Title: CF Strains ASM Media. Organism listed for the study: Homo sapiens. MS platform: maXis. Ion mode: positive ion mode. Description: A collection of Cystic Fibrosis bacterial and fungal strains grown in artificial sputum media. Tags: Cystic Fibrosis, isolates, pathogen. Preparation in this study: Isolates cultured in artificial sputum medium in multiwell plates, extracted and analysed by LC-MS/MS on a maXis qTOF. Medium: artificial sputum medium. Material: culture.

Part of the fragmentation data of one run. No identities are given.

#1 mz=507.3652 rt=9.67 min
<pre>
111.092; 11
136.084; 9
177.113; 10
177.131; 12
191.142; 9
191.183; 9
195.099; 20
198.133; 11
203.122; 9
247.131; 10
251.117; 9
256.257; 9
265.270; 12
281.245; 12
282.273; 12
313.279; 8
314.278; 8
318.312; 9
319.047; 8
323.186; 14
323.243; 8
332.185; 11
335.265; 8
344.297; 15
391.179; 9
419.379; 12
433.252; 11
445.392; 8
445.976; 14
448.220; 10
464.698; 10
478.116; 13
485.415; 8
504.288; 11
505.330; 13
507.366; 100
</pre>

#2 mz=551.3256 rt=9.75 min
<pre>
109.100; 5
113.061; 5
123.040; 5
133.090; 5
135.112; 6
138.088; 6
142.076; 5
152.104; 5
157.091; 5
196.792; 5
201.163; 5
208.136; 4
216.152; 5
221.167; 5
223.999; 5
236.136; 8
236.245; 6
250.256; 5
252.263; 5
252.276; 5
264.269; 22
265.271; 9
283.262; 5
284.290; 5
298.335; 4
311.308; 6
363.156; 5
399.169; 5
428.477; 6
441.232; 5
441.374; 5
493.348; 5
509.303; 4
509.981; 6
513.434; 6
551.324; 100
</pre>

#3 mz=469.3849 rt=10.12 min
<pre>
60.037; 14
76.022; 9
119.083; 9
149.025; 7
162.899; 11
166.083; 11
173.041; 11
173.077; 11
202.179; 8
208.075; 11
214.143; 12
217.077; 7
224.899; 13
241.047; 8
243.128; 7
256.260; 11
277.275; 10
285.256; 17
311.297; 7
312.301; 8
328.316; 10
329.185; 7
331.783; 9
344.333; 7
369.300; 8
369.353; 8
403.030; 7
425.266; 7
426.221; 10
429.317; 11
439.334; 8
439.492; 8
462.981; 9
467.329; 8
467.448; 8
469.386; 100
</pre>

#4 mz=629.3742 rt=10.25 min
<pre>
87.043; 13
97.099; 10
147.117; 12
185.154; 14
191.051; 8
193.156; 10
204.106; 11
249.147; 10
251.125; 11
252.080; 10
253.262; 9
262.252; 9
264.266; 10
265.193; 9
295.117; 10
296.940; 8
312.305; 9
319.207; 11
373.268; 9
395.326; 12
399.229; 12
427.380; 13
445.166; 11
453.369; 10
481.390; 11
497.259; 12
511.320; 10
531.468; 9
547.024; 12
573.459; 9
609.398; 10
626.341; 10
627.354; 12
627.406; 10
627.520; 12
629.372; 100
</pre>

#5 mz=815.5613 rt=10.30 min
<pre>
101.087; 13
115.077; 12
157.124; 10
173.127; 14
175.132; 24
184.073; 100
185.113; 15
186.124; 12
195.109; 10
200.118; 13
214.141; 10
215.145; 17
233.168; 12
244.164; 11
252.106; 11
261.207; 10
273.196; 15
274.201; 12
287.180; 12
297.231; 14
302.203; 12
307.218; 10
309.683; 10
314.205; 11
331.230; 18
390.248; 11
400.151; 10
457.310; 10
616.608; 10
625.396; 12
633.601; 11
720.492; 13
794.709; 13
811.340; 11
813.578; 11
815.569; 13
</pre>

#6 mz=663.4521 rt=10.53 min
<pre>
87.041; 13
179.068; 15
200.099; 14
219.120; 13
225.051; 14
235.133; 16
245.070; 16
247.028; 13
252.266; 27
253.273; 15
264.268; 56
264.792; 12
265.267; 36
282.276; 14
329.189; 14
366.376; 26
385.261; 15
392.300; 13
405.212; 17
489.342; 15
489.373; 15
490.356; 29
495.261; 16
496.269; 24
523.483; 20
551.326; 48
607.394; 47
607.442; 13
608.404; 14
609.443; 15
620.415; 13
631.405; 12
660.402; 14
661.461; 100
661.645; 26
663.449; 42
</pre>

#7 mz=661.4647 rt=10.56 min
<pre>
107.085; 11
109.101; 10
140.960; 10
161.095; 8
190.905; 10
195.095; 9
207.102; 9
264.271; 21
265.272; 8
278.283; 14
279.302; 11
309.200; 9
330.199; 9
353.270; 10
405.226; 15
405.259; 12
419.327; 9
467.368; 12
489.356; 27
490.353; 12
491.386; 11
495.263; 8
506.522; 9
551.328; 22
551.417; 9
552.326; 11
583.870; 10
607.397; 23
608.406; 9
620.425; 9
630.637; 12
640.479; 9
658.605; 16
659.341; 16
659.667; 9
661.467; 100
</pre>

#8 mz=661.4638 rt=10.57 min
<pre>
119.083; 8
131.031; 7
131.088; 9
155.103; 8
173.120; 10
195.099; 15
222.156; 10
227.203; 7
264.269; 22
277.213; 8
280.849; 7
292.303; 13
320.263; 10
341.202; 8
342.187; 8
348.351; 8
357.147; 9
405.230; 11
407.228; 8
463.764; 8
467.382; 17
474.303; 7
486.314; 8
489.359; 18
490.352; 11
491.359; 7
495.260; 7
551.313; 9
551.343; 23
552.343; 9
584.807; 8
607.395; 22
658.504; 12
658.622; 11
659.339; 12
661.464; 100
</pre>

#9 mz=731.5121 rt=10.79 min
<pre>
87.044; 19
99.080; 17
101.092; 14
133.927; 16
157.122; 15
159.140; 16
175.147; 16
175.950; 15
177.119; 36
184.072; 100
199.021; 18
203.128; 18
206.139; 47
215.169; 25
221.114; 15
233.184; 16
235.158; 21
254.152; 22
291.224; 17
293.194; 32
398.935; 15
429.280; 27
443.972; 15
486.511; 15
550.497; 17
591.535; 24
591.582; 18
604.584; 16
610.419; 20
673.616; 14
693.443; 15
719.345; 15
727.626; 17
727.972; 14
728.459; 18
728.711; 18
</pre>

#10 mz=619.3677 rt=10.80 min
<pre>
115.081; 20
145.996; 15
158.961; 18
186.963; 16
226.982; 18
236.251; 18
264.268; 44
264.333; 16
268.935; 17
270.986; 18
288.999; 17
290.932; 19
296.824; 17
309.965; 20
329.954; 16
331.961; 16
356.956; 16
393.970; 27
413.972; 35
433.978; 20
434.026; 16
434.971; 15
455.988; 48
457.982; 16
473.888; 16
475.989; 31
476.987; 21
477.987; 32
478.064; 18
540.010; 100
541.003; 21
550.754; 16
558.013; 32
561.941; 16
567.328; 17
619.361; 80
</pre>

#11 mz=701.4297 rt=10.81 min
<pre>
87.053; 9
90.917; 7
101.095; 9
120.965; 6
136.057; 6
184.073; 100
190.082; 7
191.032; 7
199.130; 8
203.125; 7
209.084; 7
226.946; 8
233.184; 9
249.082; 7
250.190; 8
306.135; 8
313.335; 6
331.299; 7
416.300; 7
417.237; 7
427.277; 7
463.319; 7
467.281; 8
501.813; 8
518.492; 7
531.010; 9
538.863; 8
589.308; 17
606.551; 8
607.550; 7
644.366; 15
645.373; 34
645.754; 7
646.376; 13
648.371; 8
699.439; 11
</pre>

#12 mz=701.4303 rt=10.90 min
<pre>
111.113; 6
119.094; 4
131.028; 5
173.099; 4
175.130; 7
178.122; 6
184.072; 37
185.079; 5
248.981; 5
252.263; 8
256.818; 4
264.268; 11
266.282; 6
275.240; 5
279.172; 4
284.290; 7
291.770; 5
387.167; 5
396.964; 5
453.788; 4
459.357; 5
459.489; 4
503.507; 5
504.524; 4
531.312; 5
571.433; 4
589.310; 4
589.343; 4
605.558; 7
641.533; 4
649.404; 5
682.571; 4
684.484; 4
698.755; 4
699.081; 5
701.429; 100
</pre>

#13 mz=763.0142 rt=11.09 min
<pre>
87.043; 24
115.072; 18
117.093; 22
157.124; 35
158.134; 23
176.132; 19
177.124; 17
184.076; 100
184.106; 21
186.086; 17
187.080; 18
206.139; 17
216.924; 20
229.140; 36
235.161; 17
251.182; 17
265.180; 23
359.194; 19
371.232; 29
418.241; 17
509.344; 18
560.533; 20
563.412; 17
568.444; 21
588.545; 20
592.930; 23
603.060; 20
668.899; 17
677.453; 19
679.446; 20
744.681; 18
759.334; 18
760.480; 23
760.581; 29
761.044; 19
763.005; 37
</pre>

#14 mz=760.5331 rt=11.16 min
<pre>
86.098; 11
87.044; 32
99.080; 19
101.069; 11
117.085; 10
131.074; 12
145.089; 10
157.123; 31
161.022; 13
177.126; 10
184.074; 100
185.076; 11
185.138; 12
194.163; 11
200.127; 10
203.130; 11
206.141; 12
215.169; 11
216.922; 13
235.167; 11
258.170; 11
291.217; 11
293.712; 14
302.709; 14
306.939; 11
309.693; 13
331.246; 23
366.985; 12
475.291; 11
585.422; 10
629.449; 12
669.892; 15
679.440; 11
756.477; 12
757.554; 10
758.587; 17
</pre>

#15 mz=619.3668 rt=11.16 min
<pre>
104.997; 18
134.999; 16
184.887; 15
199.136; 16
207.113; 17
210.944; 14
219.026; 18
232.174; 15
237.242; 15
247.932; 15
257.120; 15
264.272; 21
265.271; 34
266.256; 16
270.002; 15
324.019; 15
338.834; 17
352.668; 16
366.940; 14
389.341; 15
393.961; 47
404.797; 19
413.977; 36
415.979; 30
433.988; 18
436.037; 16
475.989; 50
477.273; 15
477.991; 25
480.004; 15
519.045; 14
540.007; 100
540.999; 15
558.020; 33
616.575; 18
619.367; 69
</pre>

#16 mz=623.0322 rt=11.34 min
<pre>
140.972; 13
159.128; 11
247.115; 11
252.270; 20
253.268; 12
264.268; 32
289.012; 12
294.949; 12
331.960; 10
331.980; 15
333.952; 16
351.957; 17
360.366; 11
393.971; 23
395.963; 10
396.782; 10
413.972; 11
414.974; 11
415.966; 15
423.366; 10
455.991; 20
476.000; 16
477.983; 33
479.000; 10
489.484; 11
496.001; 13
540.008; 74
552.514; 11
558.017; 30
576.161; 10
602.040; 13
619.360; 16
620.662; 11
621.373; 14
621.441; 20
623.031; 100
</pre>

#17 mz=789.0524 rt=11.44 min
<pre>
99.079; 28
101.095; 15
117.091; 30
157.123; 30
175.132; 12
177.118; 14
184.072; 100
205.048; 12
206.141; 12
215.160; 14
226.949; 16
229.935; 13
233.175; 15
235.158; 16
243.942; 14
249.173; 12
256.156; 13
264.191; 18
273.210; 16
279.728; 13
308.820; 16
319.221; 15
349.269; 15
371.245; 12
428.910; 13
450.994; 13
452.900; 12
466.998; 14
473.304; 13
504.462; 14
646.581; 13
656.985; 14
686.348; 14
715.545; 13
786.603; 21
789.051; 22
</pre>

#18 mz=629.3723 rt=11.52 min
<pre>
111.119; 4
116.076; 4
155.072; 7
166.920; 4
184.895; 4
208.113; 6
217.086; 4
239.131; 5
255.142; 6
273.032; 5
282.838; 6
303.241; 5
365.220; 5
387.242; 5
413.433; 6
428.239; 5
472.257; 4
497.287; 6
514.246; 5
514.471; 4
530.529; 5
552.341; 4
553.349; 6
554.528; 5
559.484; 5
578.077; 6
582.976; 6
589.474; 5
609.383; 5
618.713; 5
626.525; 6
626.665; 4
627.127; 5
627.451; 4
627.542; 5
629.372; 100
</pre>

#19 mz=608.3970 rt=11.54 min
<pre>
87.047; 20
98.097; 26
117.096; 29
158.965; 22
162.907; 25
184.068; 20
203.126; 20
206.890; 23
224.133; 26
270.976; 23
273.193; 25
310.309; 23
313.187; 19
316.276; 19
336.956; 20
339.281; 23
370.344; 18
405.197; 22
419.994; 22
439.197; 41
441.241; 19
475.345; 25
495.265; 41
497.326; 20
546.350; 20
551.331; 100
551.557; 25
552.335; 20
566.971; 18
569.449; 19
595.464; 19
605.417; 20
605.589; 33
606.459; 18
606.506; 23
606.567; 21
</pre>

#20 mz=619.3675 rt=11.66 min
<pre>
91.065; 32
121.103; 27
173.067; 28
177.119; 28
204.132; 24
207.011; 39
242.924; 26
252.302; 30
262.243; 27
264.265; 27
265.274; 28
268.727; 27
289.945; 26
290.928; 31
291.939; 40
293.140; 27
315.224; 28
394.015; 28
395.971; 32
398.213; 27
413.971; 40
415.992; 28
417.237; 29
428.758; 32
475.995; 36
477.991; 51
479.238; 25
493.994; 25
540.006; 100
546.578; 27
558.017; 41
613.291; 27
616.545; 29
616.589; 25
617.428; 29
619.371; 56
</pre>

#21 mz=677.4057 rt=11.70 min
<pre>
100.911; 16
179.068; 17
193.084; 15
229.842; 12
242.283; 13
252.276; 12
264.284; 17
283.159; 12
292.334; 16
293.310; 12
300.889; 11
304.985; 12
305.298; 12
315.948; 11
328.324; 12
339.211; 14
343.210; 12
359.198; 21
390.292; 15
395.200; 14
417.258; 12
468.408; 15
475.287; 13
475.411; 14
544.660; 13
551.315; 12
577.528; 15
607.388; 12
608.413; 13
639.564; 12
663.448; 22
674.515; 12
674.686; 12
675.455; 11
675.522; 21
677.411; 100
</pre>

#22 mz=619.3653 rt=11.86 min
<pre>
133.102; 11
183.061; 12
205.138; 12
227.950; 11
238.256; 11
254.786; 15
255.235; 12
261.235; 11
285.960; 11
291.227; 11
310.004; 11
331.949; 24
373.965; 12
393.977; 17
406.089; 11
411.987; 13
413.972; 15
415.744; 11
415.981; 19
423.869; 11
425.725; 11
458.969; 12
475.979; 16
477.979; 19
480.980; 11
483.507; 13
491.195; 11
540.007; 54
558.017; 23
558.074; 12
571.542; 12
579.458; 11
607.627; 14
617.390; 11
617.533; 17
619.359; 100
</pre>

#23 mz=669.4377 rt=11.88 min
<pre>
60.088; 9
87.042; 7
213.109; 8
217.101; 9
233.223; 8
245.095; 9
252.895; 8
253.148; 11
282.266; 8
303.169; 8
304.867; 10
312.291; 9
341.301; 9
368.285; 9
407.236; 9
415.278; 11
420.365; 8
425.286; 8
437.266; 8
437.308; 8
485.354; 10
502.294; 8
515.410; 7
520.440; 10
529.001; 8
533.339; 8
538.341; 7
586.408; 7
587.435; 12
601.655; 9
618.510; 11
629.379; 10
663.220; 8
666.578; 9
667.409; 11
669.439; 100
</pre>

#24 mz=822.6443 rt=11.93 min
<pre>
115.072; 7
140.958; 5
157.124; 6
165.010; 8
184.077; 9
200.119; 9
206.151; 12
215.166; 7
227.129; 8
283.276; 8
297.280; 6
381.145; 5
386.969; 7
407.273; 8
417.152; 6
421.035; 7
430.287; 7
447.010; 7
452.287; 7
469.347; 7
541.141; 10
578.785; 7
585.510; 6
613.351; 8
665.132; 6
690.662; 6
697.512; 8
698.494; 6
739.500; 9
756.549; 6
761.637; 6
763.636; 7
767.623; 7
782.693; 6
821.064; 7
822.642; 100
</pre>

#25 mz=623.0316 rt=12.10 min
<pre>
125.990; 17
179.172; 14
225.042; 16
226.958; 18
248.978; 14
259.088; 14
264.268; 15
304.777; 14
308.945; 17
310.310; 13
311.294; 25
328.977; 16
331.955; 16
336.001; 15
351.955; 21
353.962; 16
359.368; 15
370.792; 15
372.148; 15
393.968; 30
394.017; 15
413.967; 16
415.973; 24
451.341; 17
475.997; 24
477.991; 25
496.276; 15
539.339; 15
540.006; 100
540.082; 14
558.013; 54
606.703; 14
619.020; 16
619.371; 17
620.369; 22
623.036; 71
</pre>

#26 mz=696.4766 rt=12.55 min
<pre>
87.057; 8
99.078; 8
117.090; 9
120.965; 8
157.134; 10
158.971; 10
172.978; 9
201.056; 8
213.185; 7
226.947; 9
262.178; 12
264.271; 11
293.303; 9
314.201; 7
321.235; 11
342.198; 8
352.960; 7
355.073; 8
361.080; 7
457.183; 8
469.002; 8
560.501; 100
561.510; 47
562.507; 35
567.321; 11
578.483; 7
579.335; 10
607.535; 8
610.380; 8
648.559; 9
655.309; 7
678.589; 7
683.549; 8
693.617; 8
694.517; 14
694.623; 9
</pre>

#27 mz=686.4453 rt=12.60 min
<pre>
73.031; 10
87.042; 15
89.060; 13
117.057; 10
158.127; 10
200.955; 10
240.098; 9
253.196; 11
294.131; 11
317.207; 9
318.210; 12
319.207; 8
323.136; 10
402.373; 12
406.302; 8
415.830; 12
421.022; 9
469.243; 10
478.216; 10
481.186; 13
499.057; 14
505.342; 10
517.000; 11
557.183; 10
557.446; 12
560.430; 10
560.501; 100
560.570; 9
561.503; 29
561.553; 12
562.498; 9
666.986; 10
669.481; 10
683.533; 9
683.639; 12
684.612; 10
</pre>

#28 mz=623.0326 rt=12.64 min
<pre>
87.045; 19
118.992; 19
122.989; 20
157.121; 16
177.047; 18
181.079; 17
200.963; 19
224.136; 25
249.107; 18
291.934; 20
304.264; 16
323.190; 17
340.358; 18
341.364; 20
369.319; 17
391.984; 26
395.967; 19
408.927; 19
413.971; 17
414.052; 20
445.296; 20
455.987; 17
473.278; 17
475.994; 38
540.007; 83
541.996; 22
558.013; 33
558.145; 17
561.493; 19
562.493; 27
584.961; 16
591.474; 20
605.005; 18
619.365; 29
620.370; 48
623.034; 100
</pre>

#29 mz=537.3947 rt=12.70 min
<pre>
80.060; 5
95.083; 5
97.103; 5
114.963; 5
122.104; 4
166.835; 4
175.034; 3
186.811; 3
231.015; 3
250.873; 4
252.268; 22
254.247; 3
256.264; 5
256.302; 3
257.263; 3
264.268; 100
265.273; 24
268.267; 4
281.294; 3
282.278; 36
283.273; 6
283.329; 4
300.319; 3
311.290; 6
326.306; 4
364.305; 3
381.082; 4
466.139; 3
470.298; 3
471.342; 5
537.394; 44
</pre>

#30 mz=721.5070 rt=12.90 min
<pre>
87.042; 10
117.090; 9
120.967; 10
122.105; 8
149.062; 8
158.127; 7
159.136; 9
184.075; 8
247.172; 10
283.142; 9
293.123; 7
313.202; 9
316.698; 9
449.442; 7
459.021; 7
472.297; 8
495.266; 16
551.329; 23
552.330; 16
553.331; 10
591.494; 12
605.551; 12
607.389; 30
608.405; 19
609.400; 13
610.312; 7
627.531; 8
641.894; 7
663.456; 28
664.455; 22
667.487; 7
679.393; 8
685.438; 100
685.539; 7
686.051; 7
721.506; 7
</pre>

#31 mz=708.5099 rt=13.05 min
<pre>
119.096; 6
184.074; 7
226.212; 5
229.799; 6
248.207; 6
324.896; 6
341.668; 7
379.992; 7
404.824; 7
421.984; 7
423.231; 6
437.228; 6
439.201; 20
492.452; 6
495.265; 49
496.270; 15
497.276; 9
516.055; 6
538.387; 8
551.327; 92
552.328; 26
554.333; 7
606.658; 6
607.391; 100
608.396; 52
609.396; 18
648.441; 8
663.449; 67
663.572; 8
664.456; 43
665.447; 9
668.451; 7
687.467; 7
698.708; 7
704.980; 7
705.977; 6
</pre>

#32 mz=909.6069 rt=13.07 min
<pre>
124.087; 45
125.092; 15
140.957; 12
165.114; 15
204.896; 15
206.139; 10
220.981; 14
229.143; 13
240.106; 11
242.290; 19
243.286; 10
243.943; 14
244.230; 11
245.138; 13
246.063; 13
246.100; 12
247.166; 100
247.248; 10
248.171; 24
249.150; 16
251.131; 12
381.016; 16
489.246; 11
531.669; 12
548.815; 13
607.387; 11
617.540; 11
672.615; 12
685.433; 26
685.555; 15
686.436; 20
686.737; 11
739.082; 11
744.388; 11
860.630; 13
906.400; 11
</pre>

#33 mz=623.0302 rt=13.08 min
<pre>
90.974; 16
124.003; 16
216.923; 27
226.957; 15
229.035; 14
246.922; 14
251.888; 17
264.258; 17
265.261; 16
289.944; 22
292.929; 25
308.931; 18
311.292; 17
336.989; 14
351.969; 29
353.956; 22
393.974; 24
411.999; 14
413.980; 22
414.116; 15
415.973; 20
475.991; 31
476.998; 15
477.987; 28
481.046; 15
504.194; 16
538.000; 14
538.258; 18
539.116; 17
540.003; 100
557.412; 16
558.017; 31
619.367; 23
620.367; 25
621.419; 20
623.026; 70
</pre>

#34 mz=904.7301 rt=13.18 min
<pre>
97.104; 3
124.087; 41
135.029; 5
158.961; 3
237.095; 4
240.110; 4
242.163; 3
242.284; 77
242.795; 3
243.152; 3
243.288; 17
244.233; 4
244.930; 4
245.152; 3
245.229; 4
246.244; 3
247.167; 100
248.169; 4
283.253; 4
327.907; 3
430.907; 3
566.811; 3
607.394; 9
608.388; 7
663.457; 16
664.457; 8
686.448; 3
839.670; 4
896.912; 4
904.728; 7
</pre>

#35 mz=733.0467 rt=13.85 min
<pre>
115.037; 7
149.021; 9
338.881; 5
340.959; 6
375.877; 5
377.017; 15
394.658; 5
397.019; 4
436.925; 5
493.097; 6
517.546; 5
530.932; 5
540.918; 4
544.910; 5
552.832; 5
569.866; 7
580.814; 6
589.826; 4
606.824; 5
607.917; 9
615.804; 6
622.032; 6
626.007; 6
640.931; 6
641.017; 7
642.744; 5
644.010; 100
644.102; 8
644.696; 8
645.008; 10
656.082; 6
658.783; 5
658.834; 6
669.084; 5
699.728; 4
705.170; 6
</pre>
